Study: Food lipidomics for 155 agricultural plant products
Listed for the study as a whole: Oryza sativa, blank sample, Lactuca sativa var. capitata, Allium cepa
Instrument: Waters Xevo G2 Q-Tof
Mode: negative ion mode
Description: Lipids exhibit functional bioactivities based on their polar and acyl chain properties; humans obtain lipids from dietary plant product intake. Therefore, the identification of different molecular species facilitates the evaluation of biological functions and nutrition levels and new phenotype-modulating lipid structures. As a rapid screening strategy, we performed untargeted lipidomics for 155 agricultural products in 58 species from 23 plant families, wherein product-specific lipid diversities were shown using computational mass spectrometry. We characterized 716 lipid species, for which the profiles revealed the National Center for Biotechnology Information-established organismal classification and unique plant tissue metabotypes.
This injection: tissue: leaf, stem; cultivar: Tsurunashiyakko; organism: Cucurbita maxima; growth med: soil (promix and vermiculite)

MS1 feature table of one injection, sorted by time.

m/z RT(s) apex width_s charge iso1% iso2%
864.596 273 4.6e2 3 - - -
839.586 273 3.5e2 5 - - -
713.504 273 2.0e2 5 - - -
823.537 274 3.2e2 4 - - -
779.566 274 3.1e2 5 - - -
690.522 274 2.7e2 5 - - -
863.609 274 2.4e2 5 - - -
840.496 274 2.2e2 5 - - -
856.535 274 5.2e2 5 - - -
846.632 274 2.8e2 4 - - -
865.596 275 2.2e2 4 - - -
485.276 275 1.9e2 11 - - -
669.454 276 8.0e2 14 - - -
689.509 276 3.9e2 5 - - -
858.596 276 2.3e2 12 - - -
180.844 277 7.5e2 4 - - -
584.528 277 6.9e2 6 - - -
851.594 277 6.0e2 4 - - -
833.601 277 2.6e2 5 - - -
822.546 277 7.1e2 14 - - -
852.598 277 6.8e2 3 - - -
847.589 277 6.7e2 9 - - -
671.468 277 6.5e2 8 - - -
824.550 277 5.2e2 7 - - -
770.576 277 3.9e2 4 - - -
813.554 277 3.3e2 7 - - -
137.010 277 2.6e2 10 - - -
168.993 277 2.4e2 3 - - -
966.502 277 2.2e2 6 - - -
818.572 278 6.7e2 6 - - -
883.550 278 5.7e2 5 - - -
965.635 278 4.3e2 4 - - -
769.558 278 3.8e2 3 - - -
868.598 278 2.9e2 6 - - -
882.561 279 7.2e2 3 - - -
1011.545 279 4.7e2 8 - - -
574.499 279 3.8e2 4 - - -
950.512 279 2.9e2 4 - - -
712.487 279 2.7e2 12 - - -
792.538 279 4.6e2 5 - - -
899.577 279 3.2e2 4 - - -
848.581 279 2.1e2 8 - - -
898.603 280 3.6e2 4 - - -
691.427 280 5.2e2 3 - - -
715.511 280 3.0e2 9 - - -
975.531 282 5.1e2 5 - - -
219.845 282 4.8e2 6 - - -
981.520 282 2.7e2 6 - - -
1028.554 282 2.2e2 6 - - -
992.525 283 6.6e2 6 1 98 63
1021.517 283 4.7e2 4 1 42 34
1012.557 283 4.6e2 9 - - -
1014.546 283 4.4e2 8 - - -
693.449 283 3.4e2 15 - - -
971.521 283 3.2e2 8 - - -
992.652 283 3.0e2 6 - - -
1018.541 283 2.8e2 6 - - -
977.547 283 2.3e2 8 - - -
1025.541 283 2.1e2 5 - - -
1005.469 283 5.5e2 7 - - -
775.608 283 4.6e2 4 - - -
1068.492 283 4.6e2 2 - - -
1006.488 283 3.2e2 4 - - -
257.818 283 2.1e2 4 - - -
995.510 284 5.5e2 3 1 36 -
199.806 284 5.5e2 5 - - -
221.840 284 3.2e2 6 - - -
144.880 285 6.2e2 6 - - -
100.933 285 4.9e2 12 - - -
803.568 285 2.5e2 3 - - -
822.527 285 1.9e2 5 - - -
960.693 286 5.7e2 4 - - -
994.689 286 3.8e2 8 1 43 -
741.545 286 2.9e2 8 - - -
635.487 286 2.6e2 5 - - -
1009.534 286 5.8e2 4 - - -
124.052 286 2.2e2 5 - - -
819.556 287 6.4e2 9 - - -
993.507 287 2.6e2 4 - - -
817.559 288 6.4e2 8 - - -
1585.218 288 5.2e2 4 - - -
994.489 288 4.8e2 5 - - -
932.558 288 4.1e2 4 - - -
820.577 288 3.1e2 5 - - -
975.630 289 5.5e2 5 - - -
845.599 289 5.0e2 4 - - -
100.935 289 4.6e2 5 - - -
842.570 289 4.4e2 5 - - -
902.660 289 3.8e2 4 - - -
800.552 290 7.4e2 7 - - -
884.655 290 2.9e2 3 - - -
898.674 290 5.6e2 6 - - -
854.612 290 3.6e2 2 - - -
945.617 290 2.8e2 2 - - -
938.525 290 2.7e2 5 - - -
693.461 291 5.3e2 9 - - -
901.658 291 4.6e2 3 - - -
882.545 291 3.7e2 2 - - -
458.441 291 3.1e2 3 - - -
846.584 291 4.0e2 6 - - -
843.601 291 3.6e2 3 - - -
796.581 291 3.1e2 3 - - -
997.527 292 6.9e2 5 1 68 -
485.292 292 6.2e2 1 - - -
805.573 292 4.7e2 2 - - -
820.551 292 4.4e2 2 - - -
924.598 292 3.4e2 3 - - -
812.544 292 2.8e2 4 - - -
695.478 292 2.8e2 4 - - -
822.544 292 2.7e2 3 - - -
471.381 292 2.6e2 2 - - -
136.052 292 2.0e2 5 - - -
829.575 292 8.1e2 5 - - -
158.975 292 6.3e2 2 - - -
842.591 292 5.8e2 4 - - -
670.458 292 4.8e2 8 - - -
847.580 292 4.2e2 4 1 48 -
969.527 292 3.3e2 5 - - -
146.882 292 2.5e2 2 - - -
571.468 292 2.0e2 1 - - -
201.803 292 2.0e2 2 - - -
826.548 292 3.8e2 3 - - -
221.843 292 2.0e2 3 - - -
802.555 292 6.8e2 5 - - -
199.802 292 5.8e2 4 - - -
993.523 292 2.7e2 4 - - -
719.483 292 2.1e2 2 - - -
794.554 293 2.7e2 7 - - -
320.721 293 3.2e2 3 - - -
776.620 293 2.9e2 4 - - -
927.488 293 2.6e2 3 1 89 -
123.058 293 2.4e2 4 - - -
803.562 293 7.2e2 5 - - -
858.615 293 5.7e2 3 - - -
800.549 294 7.4e2 6 1 68 -
954.512 294 6.1e2 4 - - -
804.579 294 5.6e2 3 - - -
858.601 294 4.1e2 6 - - -
987.490 294 4.0e2 6 - - -
564.282 294 3.3e2 3 - - -
972.532 294 2.7e2 4 - - -
976.527 294 2.7e2 4 - - -
1002.531 294 2.5e2 4 - - -
1004.545 294 2.4e2 2 - - -
882.653 294 2.1e2 5 - - -
1017.547 294 2.1e2 4 - - -
160.845 294 2.1e2 4 - - -
744.567 294 7.3e2 2 - - -
999.530 294 4.3e2 14 - - -
896.609 294 4.1e2 6 - - -
1049.515 294 3.1e2 5 - - -
823.540 294 2.9e2 5 - - -
836.614 295 5.0e2 4 - - -
100.935 295 4.7e2 4 - - -
381.377 295 4.3e2 3 - - -
862.651 295 4.2e2 4 - - -
925.505 295 3.6e2 4 - - -
928.660 295 3.5e2 4 - - -
954.528 295 3.2e2 4 - - -
1051.485 295 2.3e2 4 - - -
927.499 295 5.6e2 5 - - -
925.484 295 5.4e2 4 - - -
697.479 295 4.0e2 4 - - -
142.881 295 3.2e2 5 - - -
219.841 296 6.1e2 3 - - -
796.622 296 4.8e2 2 - - -
988.493 296 4.3e2 4 - - -
926.517 296 4.0e2 4 - - -
958.623 296 3.5e2 6 - - -
1004.523 296 2.6e2 2 - - -
913.687 296 2.6e2 4 - - -
956.621 296 5.3e2 2 - - -
144.884 296 4.9e2 1 - - -
694.452 296 3.8e2 4 - - -
913.668 296 3.2e2 4 - - -
849.587 296 2.9e2 6 - - -
908.584 296 2.6e2 5 - - -
797.638 297 6.3e2 4 - - -
804.564 297 5.5e2 2 - - -
973.560 297 2.3e2 2 - - -
988.476 297 1.9e2 6 - - -
1037.514 297 3.1e2 3 - - -
107.026 297 2.1e2 2 - - -
106.039 297 4.9e2 2 - - -
693.445 297 3.8e2 1 - - -
910.646 297 3.2e2 4 - - -
695.457 297 3.0e2 4 - - -
881.664 297 3.0e2 3 - - -
671.468 298 7.2e2 5 - - -
886.655 298 5.9e2 4 - - -
692.434 298 2.5e2 3 - - -
894.607 298 6.1e2 3 - - -
532.453 298 4.3e2 3 - - -
182.839 298 3.2e2 4 - - -
829.594 298 3.2e2 2 - - -
1001.543 298 3.0e2 1 1 97 -
975.720 298 7.4e2 4 - - -
670.458 298 5.1e2 7 - - -
137.010 298 3.6e2 3 - - -
822.522 298 3.2e2 2 - - -
957.615 298 2.2e2 4 - - -
854.597 298 7.6e2 4 - - -
928.658 298 6.8e2 2 - - -
950.669 298 4.4e2 2 - - -
136.052 298 4.1e2 2 - - -
822.573 298 3.2e2 4 - - -
485.281 298 1.9e2 3 - - -
997.716 299 6.1e2 2 - - -
1022.494 299 5.9e2 1 - - -
846.586 299 4.9e2 2 - - -
804.580 299 4.4e2 5 - - -
219.848 299 4.3e2 4 - - -
802.559 299 7.6e2 7 - - -
320.714 299 6.4e2 3 - - -
971.519 299 6.0e2 4 - - -
106.040 299 4.9e2 1 - - -
1012.545 299 2.5e2 2 - - -
857.600 299 5.5e2 3 - - -
199.807 299 5.4e2 2 - - -
812.530 299 3.4e2 2 - - -
672.483 299 3.3e2 2 - - -
952.530 299 7.8e2 3 - - -
998.696 299 2.7e2 3 - - -
999.528 300 8.0e2 2 - - -
824.539 300 7.8e2 1 - - -
1000.513 300 2.9e2 2 - - -
983.523 300 2.2e2 2 - - -
938.544 300 5.8e2 2 - - -
943.494 300 2.2e2 3 - - -
532.443 300 6.7e2 2 - - -
828.583 300 5.0e2 1 - - -
803.572 300 4.0e2 3 - - -
322.712 300 2.7e2 3 - - -
958.705 300 2.7e2 3 - - -
844.595 300 7.6e2 2 - - -
671.455 300 7.1e2 2 - - -
195.810 300 5.0e2 3 - - -
982.530 300 2.2e2 2 - - -
871.623 300 2.1e2 2 - - -
120.059 301 2.4e2 2 - - -
1060.681 301 2.3e2 3 - - -
800.552 301 6.1e2 2 - - -
975.721 301 3.7e2 2 - - -
1013.542 301 2.9e2 2 - - -
904.678 301 2.9e2 1 - - -
959.498 301 2.2e2 3 - - -
1008.512 301 2.1e2 2 - - -
981.538 301 3.6e2 2 - - -
219.846 301 3.5e2 3 - - -
144.881 301 2.7e2 1 - - -
928.631 301 4.1e2 3 - - -
927.621 301 3.8e2 3 - - -
320.720 301 3.0e2 3 - - -
187.944 301 2.2e2 3 - - -
956.536 302 5.4e2 3 - - -
1095.664 302 3.8e2 2 1 91 -
106.039 302 2.9e2 2 - - -
990.643 302 2.3e2 2 - - -
127.053 302 2.0e2 2 - - -
1033.664 302 7.4e2 2 - - -
533.449 302 7.0e2 1 - - -
543.458 302 4.4e2 4 - - -
995.536 302 3.3e2 3 - - -
912.708 302 3.1e2 3 - - -
972.525 302 7.3e2 4 - - -
1034.692 302 2.7e2 3 - - -
913.683 302 2.6e2 3 - - -
800.547 302 7.5e2 3 1 35 -
938.511 302 5.2e2 1 - - -
982.518 302 3.1e2 4 - - -
974.496 303 5.6e2 1 - - -
987.517 303 4.9e2 4 - - -
1035.666 303 2.9e2 1 - - -
983.537 303 2.8e2 2 - - -
144.885 303 2.4e2 3 - - -
768.557 303 5.8e2 3 - - -
988.658 303 4.0e2 2 - - -
822.529 303 4.3e2 6 - - -
1060.669 303 4.1e2 4 - - -
944.492 303 2.6e2 4 - - -
695.477 304 6.8e2 3 - - -
485.281 304 3.8e2 2 - - -
670.463 304 6.4e2 5 - - -
221.845 304 4.1e2 5 - - -
322.715 304 2.7e2 2 - - -
960.504 304 7.0e2 1 - - -
693.456 304 6.3e2 2 - - -
772.572 304 5.3e2 4 - - -
822.547 304 3.7e2 4 - - -
968.528 304 3.4e2 2 - - -
697.485 304 2.7e2 3 - - -
146.881 304 2.6e2 5 - - -
856.608 304 6.5e2 3 1 78 -
959.505 304 3.9e2 2 - - -
986.501 304 2.8e2 1 - - -
992.533 304 2.8e2 1 - - -
106.042 304 2.7e2 4 - - -
943.505 305 6.3e2 2 - - -
671.466 305 7.4e2 6 - - -
833.617 305 4.3e2 1 - - -
819.567 305 2.1e2 2 - - -
692.435 305 4.0e2 2 - - -
828.581 305 4.5e2 2 - - -
868.534 305 2.7e2 2 - - -
981.524 305 2.3e2 1 - - -
878.622 305 2.0e2 2 - - -
158.975 306 5.1e2 5 - - -
255.820 306 3.9e2 1 - - -
694.459 306 3.8e2 2 - - -
821.565 306 1.9e2 2 - - -
802.569 306 5.5e2 3 - - -
961.499 306 4.0e2 4 - - -
672.461 306 2.6e2 2 - - -
130.042 306 2.1e2 3 - - -
835.634 306 2.0e2 2 - - -
824.561 306 2.8e2 2 - - -
865.630 306 2.2e2 2 - - -
829.596 306 6.7e2 3 - - -
767.558 306 5.5e2 2 - - -
322.716 306 3.1e2 2 - - -
596.455 306 2.3e2 2 - - -
600.535 307 4.4e2 3 - - -
695.465 307 2.9e2 4 - - -
804.580 307 2.9e2 3 - - -
696.465 307 2.6e2 1 - - -
952.518 307 7.1e2 8 - - -
599.534 307 6.9e2 3 - - -
951.516 307 6.1e2 4 - - -
1022.494 307 3.1e2 2 - - -
833.618 307 2.7e2 3 - - -
782.584 307 2.6e2 2 - - -
801.548 307 2.5e2 2 - - -
845.586 307 2.4e2 2 - - -
670.455 307 6.6e2 3 - - -
697.470 307 3.0e2 2 - - -
599.526 307 7.2e2 3 - - -
858.622 307 5.9e2 4 - - -
856.601 307 3.7e2 1 - - -
997.531 308 4.0e2 4 - - -
123.055 308 2.3e2 3 - - -
693.445 308 7.2e2 4 - - -
257.816 308 3.0e2 3 - - -
1007.559 308 2.6e2 2 - - -
968.547 308 2.2e2 12 - - -
858.656 308 6.6e2 2 - - -
453.441 308 4.9e2 2 - - -
848.617 308 3.0e2 2 - - -
125.037 308 2.3e2 5 - - -
828.570 309 5.0e2 4 - - -
690.568 309 3.5e2 2 - - -
1011.556 309 2.4e2 7 - - -
1008.562 309 6.0e2 11 - - -
1021.568 309 5.5e2 4 - - -
972.707 309 5.2e2 4 1 94 -
221.843 309 4.5e2 3 - - -
1068.467 309 2.4e2 5 - - -
981.543 310 8.1e2 5 - - -
993.539 310 6.8e2 8 - - -
1006.533 310 6.0e2 4 - - -
1032.554 310 4.6e2 11 - - -
1001.563 310 3.9e2 3 - - -
1546.106 311 6.1e2 6 - - -
962.554 311 4.3e2 12 - - -
1008.546 311 4.0e2 5 - - -
944.555 311 3.5e2 9 - - -
144.882 311 3.2e2 7 - - -
940.863 312 6.7e2 5 - - -
162.839 312 2.7e2 12 - - -
1059.581 312 2.4e2 9 - - -
937.273 314 8.1e2 7 - - -
926.704 314 2.7e2 11 - - -
1027.559 315 2.2e2 9 - - -
1009.543 316 6.0e2 9 - - -
1055.531 316 2.7e2 12 - - -
1061.600 318 2.5e2 9 - - -
693.433 318 2.1e2 7 - - -
1007.526 319 6.7e2 7 - - -
926.686 319 3.1e2 8 - - -
995.493 319 2.2e2 10 - - -
109.038 320 7.1e2 6 - - -
882.653 320 3.3e2 5 - - -
830.576 320 3.0e2 6 - - -
1006.536 320 6.0e2 6 - - -
798.584 321 6.0e2 5 - - -
884.632 321 5.4e2 3 - - -
199.808 321 3.6e2 3 - - -
883.533 321 2.9e2 6 - - -
148.053 322 4.2e2 3 - - -
956.661 322 3.9e2 8 - - -
814.577 322 3.6e2 3 - - -
894.553 322 3.1e2 3 - - -
988.537 322 2.6e2 3 - - -
691.577 323 4.0e2 3 1 63 -
826.679 323 4.0e2 1 - - -
843.608 323 3.7e2 3 - - -
728.644 323 2.6e2 2 - - -
772.583 323 2.6e2 2 - - -
864.659 323 6.7e2 5 1 40 -
842.586 323 5.1e2 8 - - -
142.882 323 4.3e2 2 - - -
